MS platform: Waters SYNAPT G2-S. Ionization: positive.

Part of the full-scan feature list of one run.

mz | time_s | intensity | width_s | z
283.286 | 863 | 4.1e2 | 6 | -
983.690 | 863 | 2.9e2 | 8 | -
813.547 | 863 | 2.4e2 | 2 | -
926.705 | 864 | 4.2e2 | 10 | -
614.491 | 864 | 3.1e2 | 4 | -
187.148 | 864 | 2.6e2 | 3 | -
844.614 | 864 | 2.5e2 | 2 | -
791.555 | 864 | 2.3e2 | 3 | -
867.635 | 864 | 3.2e2 | 2 | -
747.922 | 864 | 2.7e2 | 3 | -
586.602 | 864 | 2.4e2 | 2 | -
929.743 | 864 | 4.4e2 | 3 | -
957.692 | 864 | 3.8e2 | 7 | -
333.358 | 864 | 3.0e2 | 3 | -
992.705 | 864 | 2.8e2 | 2 | -
673.517 | 864 | 2.4e2 | 2 | -
926.683 | 864 | 5.2e2 | 3 | -
930.745 | 864 | 4.9e2 | 5 | -
901.693 | 864 | 3.6e2 | 5 | -
798.620 | 864 | 3.6e2 | 2 | -
843.592 | 864 | 3.4e2 | 3 | -
341.115 | 864 | 3.3e2 | 4 | -
482.422 | 864 | 2.7e2 | 6 | -
835.638 | 864 | 2.5e2 | 5 | -
801.587 | 865 | 3.6e2 | 5 | -
946.707 | 865 | 3.3e2 | 6 | -
944.697 | 865 | 3.3e2 | 5 | -
946.779 | 865 | 3.2e2 | 4 | -
783.575 | 865 | 3.0e2 | 7 | -
945.726 | 865 | 2.5e2 | 3 | -
777.580 | 865 | 2.4e2 | 4 | -
491.388 | 865 | 2.4e2 | 3 | -
913.723 | 866 | 4.3e2 | 7 | -
595.325 | 866 | 4.1e2 | 3 | -
813.618 | 866 | 4.1e2 | 2 | -
688.159 | 866 | 3.9e2 | 10 | -
327.257 | 866 | 3.5e2 | 6 | -
815.593 | 866 | 3.0e2 | 4 | -
855.594 | 866 | 2.9e2 | 3 | -
967.693 | 866 | 4.0e2 | 3 | -
